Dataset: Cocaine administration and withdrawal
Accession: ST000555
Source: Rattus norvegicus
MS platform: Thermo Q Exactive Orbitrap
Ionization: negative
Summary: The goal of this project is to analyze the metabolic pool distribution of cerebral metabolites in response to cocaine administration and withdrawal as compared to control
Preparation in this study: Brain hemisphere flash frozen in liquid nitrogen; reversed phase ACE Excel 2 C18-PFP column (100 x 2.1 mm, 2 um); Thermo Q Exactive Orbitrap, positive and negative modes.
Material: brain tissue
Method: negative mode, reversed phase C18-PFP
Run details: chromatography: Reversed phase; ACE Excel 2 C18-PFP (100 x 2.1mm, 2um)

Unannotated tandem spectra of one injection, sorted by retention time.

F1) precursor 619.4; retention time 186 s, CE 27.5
S (25-100%): 575.4, 576.4 | M (5-25%): 208.1, 211.1, 226.2, 375.2, 409.2, 505.4, 600.3, 601.2

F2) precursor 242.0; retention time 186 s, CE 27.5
S (25-100%): 224.9

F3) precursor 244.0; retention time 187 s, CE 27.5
S (25-100%): 227.0 | M (5-25%): 225.9 | W (0-5%): 228.0

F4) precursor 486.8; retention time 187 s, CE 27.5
S (25-100%): 242.0, 243.9 | M (5-25%): 225.0, 227.0, 243.1

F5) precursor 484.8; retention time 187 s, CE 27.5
S (25-100%): 242.0 | W (0-5%): 225.0

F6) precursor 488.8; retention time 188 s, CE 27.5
S (25-100%): 242.0, 243.9, 245.0 | M (5-25%): 227.0, 243.0 | W (0-5%): 224.9, 226.1, 265.0

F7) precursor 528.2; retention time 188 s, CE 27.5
S (25-100%): 334.2, 366.1 | M (5-25%): 300.2, 335.1, 367.2, 508.8 | W (0-5%): 358.3, 390.1, 510.1, 511.0

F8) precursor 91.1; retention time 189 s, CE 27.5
S (25-100%): 90.9 | M (5-25%): 58.9, 71.0 | W (0-5%): 88.9

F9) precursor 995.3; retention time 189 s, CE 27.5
S (25-100%): 972.7 | M (5-25%): 819.1, 833.6, 848.7, 950.7, 951.5, 957.8, 963.6, 973.6, 979.8

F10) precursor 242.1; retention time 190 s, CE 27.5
S (25-100%): 225.0 | M (5-25%): 226.0 | W (0-5%): 197.0, 198.0, 222.9

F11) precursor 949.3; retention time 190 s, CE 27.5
S (25-100%): 836.9, 837.6, 876.2, 888.6, 908.4, 919.4, 927.5, 928.5, 930.6, 931.5

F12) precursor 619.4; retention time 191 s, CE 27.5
S (25-100%): 226.2, 575.4, 576.3 | M (5-25%): 208.1, 211.0, 409.1, 518.4, 600.7, 601.7, 602.6

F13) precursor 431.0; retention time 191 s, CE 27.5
S (25-100%): 319.2, 349.3, 351.1 | M (5-25%): 273.2, 275.1, 305.2, 320.2, 350.3, 352.2, 413.0

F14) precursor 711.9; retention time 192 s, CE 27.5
S (25-100%): 601.0 | W (0-5%): 424.1, 601.9, 666.5

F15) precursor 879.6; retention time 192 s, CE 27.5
S (25-100%): 772.1, 861.7, 870.7 | M (5-25%): 773.0, 789.3, 797.6, 798.6, 820.9, 848.1, 862.5

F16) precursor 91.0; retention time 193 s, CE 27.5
S (25-100%): 91.0 | M (5-25%): 59.0, 71.0, 89.0

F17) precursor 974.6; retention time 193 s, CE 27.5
S (25-100%): 943.7, 952.5, 953.4 | M (5-25%): 862.4, 930.3, 937.3, 938.4, 944.4, 956.1, 957.2

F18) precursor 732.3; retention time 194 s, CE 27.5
S (25-100%): 528.7, 686.9, 687.7, 699.3, 709.0, 710.1, 714.3, 715.3, 716.2, 723.1

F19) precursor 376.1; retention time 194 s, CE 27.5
S (25-100%): 332.0 | M (5-25%): 333.1 | W (0-5%): 357.2, 359.2

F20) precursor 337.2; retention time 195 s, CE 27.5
S (25-100%): 293.1 | M (5-25%): 294.2

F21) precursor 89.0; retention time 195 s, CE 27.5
S (25-100%): 89.0

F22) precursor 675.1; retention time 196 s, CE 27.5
S (25-100%): 293.2, 337.1 | M (5-25%): 277.1, 338.1 | W (0-5%): 278.0, 292.1, 294.2

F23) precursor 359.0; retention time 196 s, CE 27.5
S (25-100%): 315.0 | M (5-25%): 313.2, 316.1 | W (0-5%): 331.0

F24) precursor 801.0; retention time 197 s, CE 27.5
S (25-100%): 689.9, 690.6 | W (0-5%): 667.8, 668.5, 769.2, 779.1, 782.0

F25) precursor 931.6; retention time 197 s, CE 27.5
S (25-100%): 900.8, 913.6 | M (5-25%): 726.2, 748.1, 901.6, 909.7, 910.5, 914.6, 922.4 | W (0-5%): 892.0

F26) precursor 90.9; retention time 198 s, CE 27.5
S (25-100%): 91.0 | M (5-25%): 59.0, 70.9 | W (0-5%): 88.9

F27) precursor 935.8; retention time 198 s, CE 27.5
S (25-100%): 539.4, 619.1, 779.8, 801.9, 890.1, 912.2, 916.8, 918.3, 919.7, 926.0

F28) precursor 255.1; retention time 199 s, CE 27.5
S (25-100%): 211.0 | M (5-25%): 74.0, 130.9, 180.1, 210.3, 212.1, 237.0, 255.2 | W (0-5%): 87.1, 193.2

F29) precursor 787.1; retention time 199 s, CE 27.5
S (25-100%): 743.1, 769.5, 775.1, 775.7 | M (5-25%): 737.4, 743.9, 765.3, 768.1, 770.3, 776.8

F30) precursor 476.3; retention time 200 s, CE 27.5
S (25-100%): 281.0 | M (5-25%): 282.2 | W (0-5%): 194.1, 458.0

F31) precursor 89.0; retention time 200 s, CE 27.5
S (25-100%): 88.9 | W (0-5%): 88.1

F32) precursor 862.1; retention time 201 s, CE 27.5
S (25-100%): 723.6, 732.5, 763.3, 764.0, 772.4, 773.1, 844.1, 852.8 | M (5-25%): 830.8, 831.5

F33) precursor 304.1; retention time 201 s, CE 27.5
S (25-100%): 260.1 | W (0-5%): 99.0, 121.0, 125.9, 173.1, 184.2, 226.2, 242.2, 285.3, 286.3

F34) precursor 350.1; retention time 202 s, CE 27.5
S (25-100%): 263.1 | M (5-25%): 211.1, 245.1 | W (0-5%): 235.1, 264.0, 305.2, 331.2, 332.2

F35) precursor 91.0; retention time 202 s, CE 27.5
S (25-100%): 90.9 | M (5-25%): 59.0, 70.9 | W (0-5%): 88.9

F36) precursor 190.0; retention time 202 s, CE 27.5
S (25-100%): 146.9, 190.0 | M (5-25%): 148.0, 175.0 | W (0-5%): 131.1, 162.1, 172.0

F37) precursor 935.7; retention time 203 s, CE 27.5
S (25-100%): 539.2, 540.2, 619.2, 637.2, 638.4, 916.9, 917.7, 926.1 | M (5-25%): 541.3, 620.3

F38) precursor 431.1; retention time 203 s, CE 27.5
S (25-100%): 305.2, 319.1, 349.2, 351.1, 355.4 | M (5-25%): 273.2, 275.2, 337.2, 350.2, 412.4

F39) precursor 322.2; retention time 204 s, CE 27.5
S (25-100%): 203.0, 260.2, 278.1, 304.1, 305.2 | M (5-25%): 185.1, 204.0, 241.1, 247.1, 279.1

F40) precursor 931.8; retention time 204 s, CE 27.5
S (25-100%): 820.7, 914.2 | M (5-25%): 739.4, 740.1, 775.7, 821.5, 851.0, 886.5, 915.0 | W (0-5%): 921.2

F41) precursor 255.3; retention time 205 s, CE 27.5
S (25-100%): 193.2, 237.0 | M (5-25%): 153.9, 192.6, 194.1, 210.0, 238.3, 255.3 | W (0-5%): 211.1, 222.8

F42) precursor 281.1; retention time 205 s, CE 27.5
S (25-100%): 263.1 | W (0-5%): 219.1

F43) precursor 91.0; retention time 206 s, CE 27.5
S (25-100%): 91.0 | M (5-25%): 59.0, 70.9 | W (0-5%): 89.0

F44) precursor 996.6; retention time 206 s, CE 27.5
S (25-100%): 964.8, 966.0, 972.2, 977.7, 981.1 | M (5-25%): 951.2, 957.6, 973.0, 978.6, 986.6

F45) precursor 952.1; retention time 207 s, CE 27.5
S (25-100%): 921.8, 922.5, 928.3, 936.8, 937.5 | M (5-25%): 906.9, 907.6, 912.9, 913.7, 934.1

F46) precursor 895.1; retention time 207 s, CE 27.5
S (25-100%): 865.2, 871.2, 880.1 | M (5-25%): 783.6, 849.9, 850.7, 855.9, 856.6, 872.0, 877.1

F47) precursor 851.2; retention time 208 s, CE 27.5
S (25-100%): 739.6 | M (5-25%): 740.6 | W (0-5%): 717.6

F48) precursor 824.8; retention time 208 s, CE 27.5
S (25-100%): 717.0, 760.6, 764.9, 765.7, 769.5, 811.2 | M (5-25%): 708.1, 713.4, 717.9, 726.3

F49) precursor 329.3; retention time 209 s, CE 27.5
S (25-100%): 271.2, 311.2 | M (5-25%): 253.2, 272.3, 312.3 | W (0-5%): 116.0, 254.1, 267.3, 285.3, 293.2

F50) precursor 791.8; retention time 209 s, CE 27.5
S (25-100%): 747.9, 780.0 | M (5-25%): 747.2, 774.0, 774.8, 780.9 | W (0-5%): 729.2, 741.5, 746.4, 760.8

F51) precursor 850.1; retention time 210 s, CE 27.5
S (25-100%): 739.6 | M (5-25%): 794.3, 816.1, 828.5 | W (0-5%): 717.6, 760.8, 790.1, 816.8, 819.6, 827.0

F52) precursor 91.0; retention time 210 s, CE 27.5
S (25-100%): 91.0 | M (5-25%): 70.9 | W (0-5%): 59.0, 89.0

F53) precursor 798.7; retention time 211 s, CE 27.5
S (25-100%): 738.9, 743.3, 765.3 | M (5-25%): 710.0, 744.1, 760.9, 766.2, 775.5, 779.3, 783.1

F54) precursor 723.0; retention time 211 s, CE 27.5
S (25-100%): 707.9 | M (5-25%): 689.1, 696.7, 702.9, 703.7, 707.2, 712.1 | W (0-5%): 667.1, 710.0, 711.1

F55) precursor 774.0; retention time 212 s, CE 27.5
S (25-100%): 758.6 | M (5-25%): 754.0, 762.7 | W (0-5%): 483.6, 717.1, 725.9, 754.9, 755.9, 760.7, 761.5

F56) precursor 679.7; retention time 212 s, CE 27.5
S (25-100%): 652.7 | M (5-25%): 506.7, 516.8, 609.0, 635.3, 649.1, 653.8 | W (0-5%): 462.3, 609.9, 650.0

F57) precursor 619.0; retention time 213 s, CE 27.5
S (25-100%): 606.8 | M (5-25%): 477.8, 483.7, 603.2, 610.2 | W (0-5%): 484.6, 526.7, 596.6, 603.9, 608.4

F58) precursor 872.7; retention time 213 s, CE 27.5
S (25-100%): 828.3, 829.2, 855.0, 860.8, 861.6 | M (5-25%): 785.7, 822.7, 834.7, 841.8, 855.9

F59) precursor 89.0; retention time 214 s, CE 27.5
S (25-100%): 88.9

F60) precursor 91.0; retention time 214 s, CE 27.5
S (25-100%): 90.9 | M (5-25%): 59.0, 70.8 | W (0-5%): 89.0

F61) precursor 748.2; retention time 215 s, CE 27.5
S (25-100%): 703.6, 714.6, 732.4, 733.1, 736.9 | M (5-25%): 689.1, 692.7, 710.0, 711.0, 728.0

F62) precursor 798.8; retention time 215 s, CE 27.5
S (25-100%): 754.3, 765.2 | M (5-25%): 760.7, 775.5, 783.0, 783.7, 787.8 | W (0-5%): 516.8, 749.9, 766.6

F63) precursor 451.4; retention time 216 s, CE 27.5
S (25-100%): 225.1, 433.3 | M (5-25%): 226.1, 367.3, 434.4 | W (0-5%): 309.3, 324.4, 333.2, 351.2, 368.3

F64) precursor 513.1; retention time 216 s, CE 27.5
S (25-100%): 451.5 | M (5-25%): 424.1, 450.5, 468.2, 494.3, 495.6 | W (0-5%): 320.4, 414.2, 469.4, 491.1

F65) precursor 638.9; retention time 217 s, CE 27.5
S (25-100%): 516.9, 603.4, 611.9, 626.4 | M (5-25%): 471.8, 599.8, 608.4, 617.9, 622.7, 629.8

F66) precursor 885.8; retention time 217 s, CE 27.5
S (25-100%): 774.6 | M (5-25%): 775.6 | W (0-5%): 752.7, 772.8, 781.7, 831.5, 863.2, 866.1

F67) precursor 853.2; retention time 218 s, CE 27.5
S (25-100%): 451.2, 725.4, 743.2, 798.4, 809.6, 820.2, 830.9, 835.2, 842.5, 843.5

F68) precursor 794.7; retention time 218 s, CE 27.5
S (25-100%): 785.7 | M (5-25%): 776.4, 777.1, 786.7 | W (0-5%): 671.5, 717.0, 742.1, 743.2, 760.8, 778.9

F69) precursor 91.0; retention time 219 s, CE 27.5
S (25-100%): 90.9 | M (5-25%): 59.0, 70.9 | W (0-5%): 89.0

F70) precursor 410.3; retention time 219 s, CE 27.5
S (25-100%): 128.0, 263.1, 281.1, 392.2 | M (5-25%): 219.1, 264.2, 282.2, 393.2 | W (0-5%): 329.2, 374.3

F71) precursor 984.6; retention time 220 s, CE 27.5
S (25-100%): 900.9, 909.7, 966.7 | M (5-25%): 910.5, 918.3, 967.6, 971.8 | W (0-5%): 861.1, 900.3, 927.3

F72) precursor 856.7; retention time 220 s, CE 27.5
S (25-100%): 797.1 | M (5-25%): 717.2, 792.8, 798.0, 801.5, 802.1 | W (0-5%): 708.2, 746.4, 840.2, 843.3

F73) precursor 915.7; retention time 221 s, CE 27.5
S (25-100%): 906.7 | M (5-25%): 897.2, 898.2, 907.7 | W (0-5%): 375.1, 745.2, 881.5, 890.9, 892.4, 904.9

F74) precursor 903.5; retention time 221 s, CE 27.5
S (25-100%): 505.3, 619.3, 754.3, 885.4, 886.4 | M (5-25%): 454.2, 562.3, 732.3, 733.4, 789.5

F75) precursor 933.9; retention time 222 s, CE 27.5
S (25-100%): 710.2 | M (5-25%): 591.2, 646.1, 681.4, 682.1, 709.1, 711.0, 758.6, 833.5, 924.8

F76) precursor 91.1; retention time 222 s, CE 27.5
S (25-100%): 91.0 | M (5-25%): 70.9 | W (0-5%): 59.0, 89.0

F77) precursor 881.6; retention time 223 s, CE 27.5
S (25-100%): 792.8, 821.9, 826.4, 848.3 | M (5-25%): 708.5, 775.7, 817.3, 843.4, 844.1 | W (0-5%): 832.1

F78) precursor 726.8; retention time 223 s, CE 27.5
S (25-100%): 711.2 | M (5-25%): 696.2, 700.5, 706.8, 712.2 | W (0-5%): 702.0, 707.7, 713.2, 714.4, 715.8

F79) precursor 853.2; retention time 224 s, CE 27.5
S (25-100%): 819.7 | M (5-25%): 708.7, 764.2, 775.2, 776.0, 793.0, 797.7, 815.2, 819.1, 840.8

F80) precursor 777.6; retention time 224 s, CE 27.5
S (25-100%): 762.1 | M (5-25%): 717.1, 726.1, 757.4, 758.2, 764.5, 766.5 | W (0-5%): 721.4, 727.0, 732.5

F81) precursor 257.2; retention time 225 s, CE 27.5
S (25-100%): 195.1, 239.1 | M (5-25%): 196.2, 240.2 | W (0-5%): 213.1

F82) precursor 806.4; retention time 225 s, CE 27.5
S (25-100%): 790.5 | M (5-25%): 786.1, 794.9 | W (0-5%): 716.8, 786.8, 787.9, 791.7, 792.9

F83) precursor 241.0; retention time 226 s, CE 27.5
S (25-100%): 198.0 | M (5-25%): 199.0, 241.0 | W (0-5%): 222.8, 224.3, 225.0

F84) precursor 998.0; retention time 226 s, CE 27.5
S (25-100%): 745.8, 774.2, 775.1 | M (5-25%): 719.4, 738.5, 765.3, 823.0, 978.4, 980.2, 988.6

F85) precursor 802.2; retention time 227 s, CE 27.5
S (25-100%): 757.8, 768.7 | M (5-25%): 708.5, 764.2, 775.4, 776.3, 780.0, 786.2, 787.0, 791.3

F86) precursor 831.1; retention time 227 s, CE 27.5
S (25-100%): 786.4, 797.4, 815.4 | M (5-25%): 775.4, 785.8, 792.9, 819.8 | W (0-5%): 517.0, 787.3, 816.2

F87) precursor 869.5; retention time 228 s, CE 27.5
S (25-100%): 738.4, 739.4 | M (5-25%): 659.4 | W (0-5%): 461.2, 522.4, 528.3, 618.5, 694.4, 695.5, 825.4

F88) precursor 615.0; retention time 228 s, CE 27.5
S (25-100%): 581.6, 599.4 | M (5-25%): 423.5, 487.4, 570.8, 577.1, 594.8, 598.7 | W (0-5%): 603.6, 604.4

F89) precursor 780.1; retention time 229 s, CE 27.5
S (25-100%): 735.5, 746.6, 764.6 | M (5-25%): 753.2, 760.1, 766.9, 768.8, 769.5 | W (0-5%): 730.9, 736.4

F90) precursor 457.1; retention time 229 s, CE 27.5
S (25-100%): 345.2, 375.1, 377.2 | M (5-25%): 311.1, 313.1, 343.1, 344.3, 346.2, 376.3, 378.2

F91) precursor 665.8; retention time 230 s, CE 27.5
S (25-100%): 632.4 | M (5-25%): 654.0 | W (0-5%): 487.2, 620.3, 627.8, 628.9, 637.3, 652.1, 653.0, 655.7

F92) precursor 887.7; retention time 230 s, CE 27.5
S (25-100%): 825.6, 843.5, 875.7 | M (5-25%): 487.4, 800.8, 837.2, 865.5, 869.5, 870.3, 872.1

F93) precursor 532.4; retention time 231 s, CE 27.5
S (25-100%): 304.6, 310.7, 320.6, 330.6, 487.4, 496.3 | M (5-25%): 249.1, 314.8, 513.8, 515.1

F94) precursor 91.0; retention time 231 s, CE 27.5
S (25-100%): 90.9 | M (5-25%): 59.0, 71.0 | W (0-5%): 88.9

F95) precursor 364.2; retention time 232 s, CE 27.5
S (25-100%): 127.0, 235.0, 256.0, 288.1, 289.1, 332.1, 349.1 | M (5-25%): 305.1, 320.1, 333.2

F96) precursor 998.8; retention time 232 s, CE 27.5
S (25-100%): 662.8, 663.7, 775.1, 803.6, 843.5, 876.2, 887.2, 977.9, 982.9, 987.0

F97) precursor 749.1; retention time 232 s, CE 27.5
S (25-100%): 662.8, 663.5 | M (5-25%): 421.8, 441.8, 648.1, 654.1, 664.7, 715.0 | W (0-5%): 431.9, 703.5

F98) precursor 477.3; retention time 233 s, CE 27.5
S (25-100%): 391.3, 415.3, 459.3 | M (5-25%): 392.3, 416.3, 460.5 | W (0-5%): 233.2, 343.3, 432.1, 458.5

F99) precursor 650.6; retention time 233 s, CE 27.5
S (25-100%): 634.9, 637.3, 638.2, 640.6 | M (5-25%): 606.9, 628.7, 631.3, 632.5, 634.2, 639.6

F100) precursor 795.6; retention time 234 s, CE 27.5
S (25-100%): 756.1 | M (5-25%): 715.2, 741.1, 757.0, 765.2, 779.6, 780.3, 781.2, 783.5, 785.9

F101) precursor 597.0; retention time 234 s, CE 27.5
S (25-100%): 585.8 | M (5-25%): 423.5, 563.7, 578.4, 581.4, 584.9 | W (0-5%): 556.2, 573.8, 577.6, 580.4

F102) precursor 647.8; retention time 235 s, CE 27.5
S (25-100%): 635.5 | M (5-25%): 592.5, 602.5, 603.2, 607.1, 609.9, 614.3, 628.2, 630.7, 631.5

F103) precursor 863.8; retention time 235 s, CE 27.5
S (25-100%): 838.1, 841.8, 847.4, 848.1, 853.7 | M (5-25%): 803.2, 837.5, 842.6, 843.8, 851.8

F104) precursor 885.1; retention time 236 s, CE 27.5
S (25-100%): 796.2, 825.4, 829.7, 847.0, 851.4, 852.1 | M (5-25%): 766.6, 821.0, 826.3, 871.1

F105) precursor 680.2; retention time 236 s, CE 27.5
S (25-100%): 669.2 | M (5-25%): 661.6 | W (0-5%): 423.5, 662.3, 664.6, 665.7, 668.6

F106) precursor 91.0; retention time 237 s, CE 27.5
S (25-100%): 90.9 | M (5-25%): 59.0, 71.0 | W (0-5%): 88.9

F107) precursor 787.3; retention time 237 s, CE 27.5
S (25-100%): 764.0, 764.6, 768.8, 771.0, 771.7, 772.3, 775.2, 776.1 | M (5-25%): 756.6, 761.1

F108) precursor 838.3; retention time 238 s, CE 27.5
S (25-100%): 818.7, 821.3, 823.1, 825.9 | M (5-25%): 770.7, 775.4, 778.5, 782.6, 804.7, 822.0

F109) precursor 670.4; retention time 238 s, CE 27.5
S (25-100%): 482.3, 637.5, 643.4, 651.2, 654.8, 657.3, 658.3 | M (5-25%): 483.4, 639.6, 656.7

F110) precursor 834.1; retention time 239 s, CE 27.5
S (25-100%): 789.8, 800.9, 818.5, 819.1 | M (5-25%): 775.7, 785.4, 790.5, 800.2, 807.9, 814.3

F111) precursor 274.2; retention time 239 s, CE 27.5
S (25-100%): 230.1 | M (5-25%): 200.1, 231.3 | W (0-5%): 229.1, 256.1, 257.1

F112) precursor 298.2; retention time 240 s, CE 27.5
S (25-100%): 254.2 | M (5-25%): 167.0, 183.0, 253.0, 255.2, 281.2 | W (0-5%): 225.0, 267.1, 280.3, 283.2

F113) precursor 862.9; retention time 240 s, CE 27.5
S (25-100%): 818.3, 819.0, 844.8, 850.7 | M (5-25%): 487.2, 766.0, 766.8, 788.1, 812.5, 839.6

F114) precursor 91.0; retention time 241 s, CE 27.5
S (25-100%): 90.9 | M (5-25%): 70.9 | W (0-5%): 59.0, 89.0

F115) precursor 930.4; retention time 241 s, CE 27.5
S (25-100%): 886.2, 889.6, 912.6, 918.5 | M (5-25%): 487.3, 837.7, 843.5, 880.0, 887.1, 890.3

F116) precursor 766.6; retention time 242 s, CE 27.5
S (25-100%): 726.2, 735.6, 741.5, 745.6, 750.4, 751.4, 752.2, 756.2 | M (5-25%): 697.4, 725.5

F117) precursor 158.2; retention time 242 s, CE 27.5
S (25-100%): 158.3 | W (0-5%): 113.1, 125.0, 139.1

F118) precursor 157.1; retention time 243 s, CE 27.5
S (25-100%): 157.2 | M (5-25%): 156.2
